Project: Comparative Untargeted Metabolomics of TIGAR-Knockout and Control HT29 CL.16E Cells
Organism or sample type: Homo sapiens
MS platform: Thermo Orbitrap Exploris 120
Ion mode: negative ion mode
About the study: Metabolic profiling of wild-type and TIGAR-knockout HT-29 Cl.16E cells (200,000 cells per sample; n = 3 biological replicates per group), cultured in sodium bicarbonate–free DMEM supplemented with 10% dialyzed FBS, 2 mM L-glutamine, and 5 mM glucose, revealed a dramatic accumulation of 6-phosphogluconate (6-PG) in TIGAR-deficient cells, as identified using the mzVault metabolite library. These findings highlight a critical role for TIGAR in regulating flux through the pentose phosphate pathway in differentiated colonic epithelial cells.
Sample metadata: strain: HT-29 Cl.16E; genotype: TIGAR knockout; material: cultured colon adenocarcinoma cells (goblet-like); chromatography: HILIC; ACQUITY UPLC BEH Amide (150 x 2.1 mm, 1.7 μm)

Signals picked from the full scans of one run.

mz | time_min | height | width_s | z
319.0437 | 5.83 | 1.2e6 | 2 | -
339.1993 | 5.83 | 1.1e6 | 4 | -
336.9999 | 5.83 | 1.1e6 | 2 | -
415.0044 | 5.83 | 9.2e5 | 3 | -
533.0314 | 5.83 | 9.1e5 | 2 | -
500.9716 | 5.83 | 8.4e5 | 3 | -
99.0087 | 5.83 | 8.1e5 | 3 | -
663.0250 | 5.83 | 7.9e5 | 2 | -
101.0244 | 5.83 | 7.4e5 | 6 | -
125.0244 | 5.83 | 6.5e5 | 3 | -
354.0608 | 5.83 | 6.5e5 | 9 | -
370.9781 | 5.83 | 5.5e5 | 2 | -
399.9237 | 5.83 | 5.1e5 | 6 | -
141.0194 | 5.83 | 5.1e5 | 2 | -
175.9465 | 5.83 | 5.1e5 | 3 | -
323.0287 | 5.83 | 5.0e5 | 4 | -
154.9751 | 5.83 | 6.3e6 | 3 | 1
334.8797 | 5.83 | 3.1e6 | 9 | 1
138.9802 | 5.83 | 2.3e6 | 2 | -
296.8695 | 5.83 | 1.7e6 | 13 | -
225.0993 | 5.83 | 1.6e6 | 3 | -
203.0866 | 5.83 | 8.9e5 | 5 | -
295.9132 | 5.83 | 8.2e5 | 3 | -
159.0299 | 5.83 | 7.1e5 | 3 | -
424.9888 | 5.83 | 5.9e5 | 3 | -
237.9023 | 5.83 | 5.8e5 | 5 | -
137.9406 | 5.83 | 5.8e5 | 3 | -
166.9751 | 5.83 | 5.7e5 | 10 | -
156.9363 | 5.83 | 5.2e5 | 4 | -
294.9084 | 5.83 | 5.1e5 | 10 | -
306.9990 | 5.84 | 2.8e6 | 2 | 1
577.0115 | 5.84 | 1.3e6 | 3 | 1
380.0148 | 5.84 | 9.4e5 | 2 | -
485.9720 | 5.84 | 9.1e5 | 3 | -
595.0222 | 5.84 | 8.3e5 | 7 | -
164.9550 | 5.86 | 2.6e6 | 2 | -
415.1454 | 5.87 | 2.5e6 | 3 | 1
441.0327 | 5.87 | 7.7e5 | 4 | 1
174.9469 | 5.87 | 3.7e6 | 7 | -
513.1226 | 5.88 | 1.0e6 | 3 | 1
129.0194 | 5.89 | 1.7e6 | 7 | 1
218.9465 | 5.89 | 1.4e6 | 6 | -
85.0296 | 5.89 | 1.2e6 | 2 | -
116.9286 | 5.89 | 6.2e5 | 9 | -
312.9424 | 5.89 | 5.4e5 | 6 | -
173.0092 | 5.89 | 3.8e6 | 8 | -
211.0013 | 5.89 | 1.2e6 | 5 | -
308.9783 | 5.89 | 1.2e6 | 4 | -
439.0855 | 5.89 | 1.1e6 | 6 | -
643.1168 | 5.90 | 1.1e6 | 3 | 1
130.9986 | 5.90 | 5.8e5 | 7 | -
192.0231 | 5.90 | 4.0e6 | 1 | -
102.0560 | 5.90 | 8.6e5 | 1 | -
272.8832 | 5.90 | 5.6e5 | 7 | -
114.0561 | 5.91 | 7.6e5 | 1 | -
236.9027 | 5.91 | 3.4e6 | 4 | -
112.0517 | 5.91 | 2.7e6 | 3 | -
85.0295 | 5.91 | 1.2e6 | 6 | -
652.1715 | 5.91 | 6.8e5 | 2 | 1
154.9751 | 5.92 | 2.2e6 | 4 | -
74.0247 | 5.92 | 7.2e5 | 52 | -
195.9058 | 5.92 | 5.0e5 | 7 | -
535.5860 | 5.92 | 7.8e5 | 4 | -
112.9611 | 5.92 | 1.8e6 | 4 | -
88.0404 | 5.92 | 1.4e6 | 6 | -
250.9721 | 5.93 | 5.8e5 | 2 | -
87.0087 | 5.93 | 2.1e6 | 4 | -
535.0844 | 5.93 | 2.0e6 | 4 | 1
502.9513 | 5.93 | 1.4e6 | 2 | 1
114.0561 | 5.93 | 8.4e5 | 40 | -
480.9818 | 5.94 | 3.8e6 | 2 | 1
309.5066 | 5.94 | 1.6e6 | 2 | -
194.9058 | 5.95 | 3.1e6 | 5 | -
620.0201 | 5.95 | 1.6e6 | 2 | 1
840.0449 | 5.95 | 1.5e6 | 2 | 1
334.1257 | 5.95 | 1.3e6 | 4 | 1
764.0508 | 5.95 | 6.0e5 | 2 | -
82.4525 | 5.95 | 4.9e5 | 2 | -
112.0517 | 5.95 | 2.8e6 | 3 | -
489.9934 | 5.95 | 1.4e6 | 2 | -
511.9630 | 5.95 | 1.0e6 | 3 | 1
349.0535 | 5.95 | 7.8e5 | 2 | -
280.1039 | 5.95 | 6.4e5 | 6 | 1
294.8805 | 5.95 | 5.0e5 | 9 | -
312.8911 | 5.96 | 7.2e5 | 12 | -
402.0105 | 5.97 | 2.3e6 | 3 | 1
731.1052 | 5.97 | 6.7e5 | 3 | 1
765.0409 | 5.98 | 6.4e5 | 3 | 1
361.9956 | 5.98 | 5.6e5 | 3 | -
709.1217 | 5.99 | 2.6e6 | 4 | 1
334.0263 | 5.99 | 1.3e6 | 2 | 2
96.9774 | 5.99 | 7.6e5 | 19 | -
649.1015 | 5.99 | 7.3e5 | 3 | -
304.0610 | 5.99 | 4.3e6 | 4 | -
633.1268 | 5.99 | 3.6e6 | 4 | 1
306.0766 | 5.99 | 2.8e6 | 3 | 1
333.0286 | 5.99 | 2.4e6 | 3 | -
280.9495 | 5.99 | 8.0e5 | 4 | -
296.0635 | 5.99 | 7.7e5 | 4 | -
587.0257 | 5.99 | 6.9e5 | 2 | 1
